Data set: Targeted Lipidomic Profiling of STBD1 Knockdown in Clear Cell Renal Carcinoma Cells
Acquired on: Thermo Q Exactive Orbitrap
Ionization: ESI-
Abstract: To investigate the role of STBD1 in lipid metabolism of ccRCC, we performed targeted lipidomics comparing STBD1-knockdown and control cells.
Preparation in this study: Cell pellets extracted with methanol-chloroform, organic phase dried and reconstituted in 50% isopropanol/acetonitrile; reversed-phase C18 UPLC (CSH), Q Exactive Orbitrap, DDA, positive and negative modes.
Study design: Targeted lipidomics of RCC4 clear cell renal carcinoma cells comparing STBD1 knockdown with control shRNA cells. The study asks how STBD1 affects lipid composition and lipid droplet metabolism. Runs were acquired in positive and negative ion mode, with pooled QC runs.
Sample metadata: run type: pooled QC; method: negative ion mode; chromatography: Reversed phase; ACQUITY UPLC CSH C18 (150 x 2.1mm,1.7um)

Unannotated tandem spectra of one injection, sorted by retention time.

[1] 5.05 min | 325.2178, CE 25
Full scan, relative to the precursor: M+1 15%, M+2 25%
m/z | int
:--- | :---
83.9902 | 128
97.4767 | 324
106.8335 | 113
114.1935 | 111
122.4893 | 146
143.4306 | 113
143.7108 | 128
180.3615 | 119
292.4156 | 124
325.2184 | 1000

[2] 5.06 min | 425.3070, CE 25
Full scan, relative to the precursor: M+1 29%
m/z | int
:--- | :---
147.9611 | 362
162.9970 | 338
309.6743 | 348
368.2371 | 1000

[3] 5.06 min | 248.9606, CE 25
m/z | int
:--- | :---
112.9844 | 1000

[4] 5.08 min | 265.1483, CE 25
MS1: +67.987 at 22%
m/z | int
:--- | :---
125.8727 | 107
135.0100 | 96
219.8456 | 167
265.1483 | 1000

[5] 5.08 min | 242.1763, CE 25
m/z | int
:--- | :---
112.0650 | 97
174.9554 | 1000
194.0451 | 112
225.1488 | 131
242.1762 | 890

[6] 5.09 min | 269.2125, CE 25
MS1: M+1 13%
m/z | int
:--- | :---
132.0966 | 70
269.2126 | 1000

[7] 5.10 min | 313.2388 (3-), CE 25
m/z | int
:--- | :---
75.0066 | 1000
97.4761 | 820
111.0583 | 261
136.9980 | 289
160.9777 | 246
173.5344 | 268
177.1855 | 229
201.6434 | 247
224.0146 | 280
244.8958 | 503
311.3113 | 250
313.2383 | 949
581.5438 | 301

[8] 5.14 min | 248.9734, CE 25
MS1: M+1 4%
m/z | int
:--- | :---
112.9844 | 11
248.9732 | 1000

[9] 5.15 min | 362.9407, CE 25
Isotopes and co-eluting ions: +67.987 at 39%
m/z | int
:--- | :---
78.7645 | 294
87.6661 | 285
97.4764 | 299
130.7234 | 312
158.9770 | 1000
170.5832 | 324
213.2083 | 272

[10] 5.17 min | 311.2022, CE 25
m/z | int
:--- | :---
146.9603 | 93
149.0962 | 111
174.9552 | 1000
270.1628 | 62

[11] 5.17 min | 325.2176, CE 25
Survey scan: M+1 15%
m/z | int
:--- | :---
124.8849 | 106
163.1114 | 106
177.8777 | 94
279.8574 | 168
325.2172 | 1000

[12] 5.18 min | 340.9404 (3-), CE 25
m/z | int
:--- | :---
75.0069 | 320
80.5553 | 224
97.4781 | 305
103.1326 | 262
115.9194 | 277
118.1096 | 264
135.1398 | 237
152.0619 | 232
158.9750 | 627
171.6096 | 271
222.8406 | 838
297.2430 | 1000
453.2608 | 303
907.8513 | 280

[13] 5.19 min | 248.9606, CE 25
m/z | int
:--- | :---
112.9844 | 1000

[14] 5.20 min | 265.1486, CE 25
m/z | int
:--- | :---
78.9533 | 72
85.7128 | 85
265.1482 | 1000

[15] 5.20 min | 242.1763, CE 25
m/z | int
:--- | :---
80.9106 | 145
146.9605 | 420
174.9554 | 1000
226.9545 | 163
242.1759 | 794

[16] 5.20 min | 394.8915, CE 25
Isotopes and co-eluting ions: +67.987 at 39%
m/z | int
:--- | :---
97.4802 | 608
114.7300 | 317
146.9376 | 801
149.6800 | 357
187.8490 | 345
190.9285 | 1000
216.7421 | 313

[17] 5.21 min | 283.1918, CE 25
m/z | int
:--- | :---
283.1665 | 573
283.1936 | 847
283.2282 | 478
283.2636 | 1000

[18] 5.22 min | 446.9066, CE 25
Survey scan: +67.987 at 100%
m/z | int
:--- | :---
97.4791 | 122
116.3102 | 86
174.9553 | 1000
176.4365 | 91
242.9439 | 240
286.4336 | 90
358.2659 | 97

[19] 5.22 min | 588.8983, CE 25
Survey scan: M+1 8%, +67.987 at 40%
m/z | int
:--- | :---
83.9978 | 293
112.9841 | 1000
176.1303 | 298
248.9597 | 900
367.3940 | 290
455.2274 | 313
479.4707 | 347

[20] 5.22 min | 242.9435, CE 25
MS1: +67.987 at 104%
m/z | int
:--- | :---
145.0990 | 41
146.9603 | 316
174.9554 | 1000
215.7830 | 41
225.1490 | 78

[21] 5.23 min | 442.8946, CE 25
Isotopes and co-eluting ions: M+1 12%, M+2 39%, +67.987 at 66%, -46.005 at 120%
m/z | int
:--- | :---
86.0835 | 145
102.9551 | 507
316.8380 | 149
359.1524 | 1000
427.2162 | 521

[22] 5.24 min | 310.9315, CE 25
m/z | int
:--- | :---
140.0594 | 45
149.0959 | 52
174.9554 | 1000

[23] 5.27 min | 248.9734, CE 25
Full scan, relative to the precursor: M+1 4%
m/z | int
:--- | :---
112.9844 | 12
248.9732 | 1000

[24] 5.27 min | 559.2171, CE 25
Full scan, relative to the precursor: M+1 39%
m/z | int
:--- | :---
421.2742 | 83
454.6981 | 91
522.6495 | 79
559.2181 | 1000

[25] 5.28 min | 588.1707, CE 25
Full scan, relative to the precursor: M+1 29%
m/z | int
:--- | :---
135.0164 | 182
158.9111 | 174
299.1512 | 215
383.7552 | 263
432.9446 | 214
433.8868 | 229
463.7277 | 203
494.1675 | 207
499.1819 | 408
530.1618 | 398
543.1725 | 1000
588.1663 | 390

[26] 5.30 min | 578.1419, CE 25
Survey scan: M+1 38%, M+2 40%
m/z | int
:--- | :---
150.0058 | 34
153.1470 | 31
530.1619 | 49
533.1435 | 1000
578.1407 | 390

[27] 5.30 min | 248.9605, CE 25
m/z | int
:--- | :---
112.9844 | 1000

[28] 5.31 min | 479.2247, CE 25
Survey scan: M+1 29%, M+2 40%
m/z | int
:--- | :---
86.8007 | 203
97.4783 | 1000
98.1608 | 211
109.2244 | 214
116.2946 | 244
122.8863 | 205
161.4004 | 248
231.3161 | 249

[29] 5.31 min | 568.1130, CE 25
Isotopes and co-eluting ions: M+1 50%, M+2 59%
m/z | int
:--- | :---
77.1792 | 83
87.2914 | 85
97.4777 | 179
123.6394 | 83
130.6737 | 81
137.8010 | 77
269.2853 | 89
568.1121 | 1000

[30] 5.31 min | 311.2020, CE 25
m/z | int
:--- | :---
149.0960 | 119
168.8212 | 55
174.9553 | 1000
311.1992 | 764

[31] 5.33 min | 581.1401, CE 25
m/z | int
:--- | :---
87.9681 | 256
266.1654 | 240
319.0413 | 254
337.7377 | 271
359.2706 | 261
406.0603 | 310
423.2981 | 259
536.1440 | 1000
581.1384 | 388

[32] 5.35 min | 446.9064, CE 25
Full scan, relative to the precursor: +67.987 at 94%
m/z | int
:--- | :---
76.1819 | 88
97.4754 | 170
97.4818 | 148
152.2891 | 98
174.9553 | 1000
231.3643 | 95
242.9428 | 352

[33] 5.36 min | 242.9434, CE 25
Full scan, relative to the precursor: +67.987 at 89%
m/z | int
:--- | :---
101.9537 | 45
119.1052 | 35
146.9602 | 381
174.9554 | 1000
225.1491 | 100
240.0786 | 42

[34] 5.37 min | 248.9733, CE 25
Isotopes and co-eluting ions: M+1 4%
m/z | int
:--- | :---
112.9844 | 13
248.9732 | 1000

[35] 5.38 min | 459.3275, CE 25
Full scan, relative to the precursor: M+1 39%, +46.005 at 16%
m/z | int
:--- | :---
88.9767 | 46
143.0100 | 51
251.8793 | 43
254.9255 | 58
293.2960 | 54
309.0674 | 45
341.2697 | 53
459.3274 | 1000

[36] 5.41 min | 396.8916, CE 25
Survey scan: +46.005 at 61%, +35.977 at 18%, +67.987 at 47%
m/z | int
:--- | :---
84.1333 | 135
97.4727 | 136
97.4777 | 1000
124.5186 | 139
140.5047 | 170
146.9223 | 487
192.9287 | 550
198.6389 | 166
219.4239 | 141
357.3851 | 165

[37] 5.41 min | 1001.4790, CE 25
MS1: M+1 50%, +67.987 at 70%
m/z | int
:--- | :---
82.1094 | 365
155.0341 | 319
283.2434 | 542
327.2331 | 1000
507.0541 | 411
531.3494 | 354
549.9615 | 370
640.6431 | 393
855.6376 | 419
865.4975 | 697

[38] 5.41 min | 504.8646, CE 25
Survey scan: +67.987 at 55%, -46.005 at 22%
m/z | int
:--- | :---
164.9268 | 659
174.9555 | 637
232.9153 | 692
235.2673 | 598
434.3583 | 537
459.3264 | 1000
489.0524 | 555

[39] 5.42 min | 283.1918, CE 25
m/z | int
:--- | :---
235.2572 | 373
283.1933 | 1000

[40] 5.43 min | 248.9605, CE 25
m/z | int
:--- | :---
112.9844 | 1000

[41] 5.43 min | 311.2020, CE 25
m/z | int
:--- | :---
129.8379 | 54
146.9604 | 69
149.0963 | 129
174.9555 | 1000
311.1986 | 905

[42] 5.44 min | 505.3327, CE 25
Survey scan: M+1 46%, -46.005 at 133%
m/z | int
:--- | :---
127.9874 | 333
176.1163 | 371
181.8737 | 354
238.8503 | 324
369.3925 | 317
459.3284 | 1000

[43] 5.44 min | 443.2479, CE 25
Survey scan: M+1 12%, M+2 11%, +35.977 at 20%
m/z | int
:--- | :---
76.9629 | 356
102.9552 | 799
103.1262 | 299
106.9682 | 334
314.0353 | 321
359.1543 | 1000
427.2172 | 761

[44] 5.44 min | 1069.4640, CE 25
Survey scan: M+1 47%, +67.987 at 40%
m/z | int
:--- | :---
186.8509 | 574
197.8124 | 633
276.9388 | 660
283.2435 | 913
327.2325 | 1000
794.9661 | 840
1020.7010 | 802

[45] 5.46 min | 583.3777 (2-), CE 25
m/z | int
:--- | :---
97.4773 | 1000
108.8321 | 260
138.1362 | 316
269.1808 | 292
415.1893 | 325
687.2919 | 350
983.7224 | 382
1124.0465 | 380

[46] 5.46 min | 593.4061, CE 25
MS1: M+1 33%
m/z | int
:--- | :---
77.0791 | 457
81.6717 | 449
83.8540 | 485
97.4781 | 1000
137.4117 | 500
215.4579 | 500
239.7352 | 497
251.3644 | 480
426.7046 | 553

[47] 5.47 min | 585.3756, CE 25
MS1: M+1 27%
m/z | int
:--- | :---
83.1377 | 508
90.4465 | 490
93.6757 | 487
97.4787 | 1000
100.2281 | 501
113.4678 | 428
188.1271 | 425

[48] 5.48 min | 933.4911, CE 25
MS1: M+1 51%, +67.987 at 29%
m/z | int
:--- | :---
83.9908 | 99
94.1202 | 120
283.2430 | 430
299.2523 | 109
327.2328 | 1000
334.1434 | 126
400.7433 | 107
601.8725 | 137
642.9056 | 108
797.3439 | 136
865.5060 | 535

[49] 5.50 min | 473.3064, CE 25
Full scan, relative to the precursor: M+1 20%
m/z | int
:--- | :---
94.3910 | 720
261.3993 | 785
383.1706 | 1000
408.8921 | 850

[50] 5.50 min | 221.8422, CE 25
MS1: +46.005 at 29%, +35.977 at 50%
m/z | int
:--- | :---
161.8933 | 116
162.8383 | 132
221.8423 | 1000

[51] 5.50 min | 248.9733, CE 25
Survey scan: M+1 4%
m/z | int
:--- | :---
112.9843 | 12
248.9731 | 1000

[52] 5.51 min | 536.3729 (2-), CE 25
m/z | int
:--- | :---
97.4804 | 240
115.4935 | 139
132.0916 | 125
143.8786 | 122
157.4196 | 128
243.2009 | 152
339.3263 | 1000
401.2969 | 132
536.3738 | 553
593.0557 | 126
624.7467 | 132

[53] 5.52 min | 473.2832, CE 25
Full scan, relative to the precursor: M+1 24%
m/z | int
:--- | :---
89.0682 | 48
116.1022 | 49
211.8855 | 52
320.8695 | 50
327.3446 | 51
412.6912 | 49
473.2830 | 1000

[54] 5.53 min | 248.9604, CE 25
m/z | int
:--- | :---
112.9844 | 1000

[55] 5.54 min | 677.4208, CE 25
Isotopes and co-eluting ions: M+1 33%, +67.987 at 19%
m/z | int
:--- | :---
114.0368 | 211
158.0276 | 220
174.0547 | 207
229.1342 | 517
231.9182 | 170
255.1140 | 1000
364.2617 | 165
485.8861 | 171
599.4426 | 693

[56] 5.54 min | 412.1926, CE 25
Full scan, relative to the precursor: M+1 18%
m/z | int
:--- | :---
99.9242 | 190
101.9505 | 126
115.9193 | 272
116.9272 | 408
209.0763 | 117
275.9066 | 127
332.9188 | 115
344.8276 | 120
368.2021 | 194
386.2122 | 1000
412.1896 | 175

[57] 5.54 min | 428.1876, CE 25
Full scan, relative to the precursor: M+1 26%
m/z | int
:--- | :---
99.9241 | 1000
115.9194 | 714
116.9275 | 309
142.9664 | 225
144.9226 | 407
206.1791 | 258
233.8760 | 253
291.8844 | 325
336.0359 | 252
353.0158 | 275
383.1897 | 976

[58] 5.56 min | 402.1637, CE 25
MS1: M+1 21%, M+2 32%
m/z | int
:--- | :---
85.8628 | 12
99.9245 | 77
112.9840 | 21
115.9190 | 28
116.9269 | 32
118.8986 | 138
129.9748 | 27
134.8935 | 15
135.9016 | 75
195.7888 | 12
218.7469 | 13
363.2667 | 15
365.0147 | 13
366.1867 | 291
402.1635 | 1000

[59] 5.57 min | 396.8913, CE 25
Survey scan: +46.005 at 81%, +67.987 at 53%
m/z | int
:--- | :---
90.9321 | 367
102.9319 | 187
112.9838 | 87
140.1427 | 70
146.9224 | 920
148.9381 | 107
192.9281 | 1000
202.2058 | 66
260.9164 | 97
272.7383 | 69
389.1325 | 78

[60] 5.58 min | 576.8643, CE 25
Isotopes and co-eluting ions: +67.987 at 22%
m/z | int
:--- | :---
97.4757 | 213
97.4809 | 175
174.9556 | 360
200.7246 | 174
228.4054 | 175
259.9383 | 162
287.4038 | 193
304.9134 | 1000

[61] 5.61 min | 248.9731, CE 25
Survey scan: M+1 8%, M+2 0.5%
m/z | int
:--- | :---
112.9843 | 45
248.9731 | 1000

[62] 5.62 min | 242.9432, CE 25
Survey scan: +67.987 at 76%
m/z | int
:--- | :---
146.9603 | 288
174.9554 | 1000
225.1494 | 28

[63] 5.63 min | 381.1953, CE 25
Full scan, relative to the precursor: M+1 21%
m/z | int
:--- | :---
97.9298 | 63
113.9247 | 63
114.9329 | 370
135.9133 | 33
158.9080 | 34
174.9547 | 44
244.8967 | 65
381.1954 | 1000

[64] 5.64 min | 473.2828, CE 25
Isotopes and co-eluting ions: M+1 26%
m/z | int
:--- | :---
110.9011 | 17
114.9597 | 14
473.2822 | 1000

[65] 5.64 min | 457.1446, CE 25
m/z | int
:--- | :---
83.0729 | 78
174.9555 | 183
184.8962 | 68
269.2316 | 64
394.2995 | 71
425.1548 | 1000

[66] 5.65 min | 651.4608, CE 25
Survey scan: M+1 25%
m/z | int
:--- | :---
109.0099 | 63
170.9213 | 55
174.9553 | 75
242.9442 | 72
319.2631 | 60
366.1854 | 204
367.1895 | 324
647.4595 | 77
651.4605 | 1000

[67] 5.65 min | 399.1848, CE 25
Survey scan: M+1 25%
m/z | int
:--- | :---
115.9193 | 142
148.9176 | 261
194.9243 | 323
285.7304 | 84
367.1957 | 154
399.1842 | 1000

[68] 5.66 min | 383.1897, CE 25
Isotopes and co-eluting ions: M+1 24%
m/z | int
:--- | :---
84.9373 | 8
99.9245 | 65
100.9323 | 22
115.9195 | 48
116.9273 | 280
117.9346 | 6
339.2000 | 25
353.1788 | 17
365.1757 | 6
371.1895 | 24
383.1897 | 1000

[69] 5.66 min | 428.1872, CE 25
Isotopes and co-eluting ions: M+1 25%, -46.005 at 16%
m/z | int
:--- | :---
99.9245 | 1000
115.9191 | 565
116.9272 | 217
126.1033 | 139
143.9317 | 169
144.9225 | 305
233.8750 | 196
291.8839 | 321
330.0586 | 149
331.2560 | 150
332.3436 | 142
383.1904 | 930

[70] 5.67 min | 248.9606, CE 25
m/z | int
:--- | :---
112.9844 | 1000

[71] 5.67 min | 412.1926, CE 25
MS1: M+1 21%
m/z | int
:--- | :---
99.9241 | 213
115.9191 | 161
116.9271 | 394
336.0298 | 84
362.7444 | 90
368.2032 | 216
386.2130 | 1000
412.1934 | 105

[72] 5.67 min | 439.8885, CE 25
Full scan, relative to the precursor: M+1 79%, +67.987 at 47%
m/z | int
:--- | :---
91.1004 | 345
95.1060 | 344
213.8449 | 368
235.9256 | 1000

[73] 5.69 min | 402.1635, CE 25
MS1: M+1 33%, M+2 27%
m/z | int
:--- | :---
112.8814 | 97
129.9748 | 169
148.0612 | 86
311.7114 | 100
366.1871 | 296
402.1643 | 1000

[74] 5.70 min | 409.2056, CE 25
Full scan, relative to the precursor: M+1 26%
m/z | int
:--- | :---
99.9237 | 85
115.9194 | 64
116.9271 | 250
138.1819 | 53
172.8172 | 64
303.7458 | 54
409.2049 | 1000
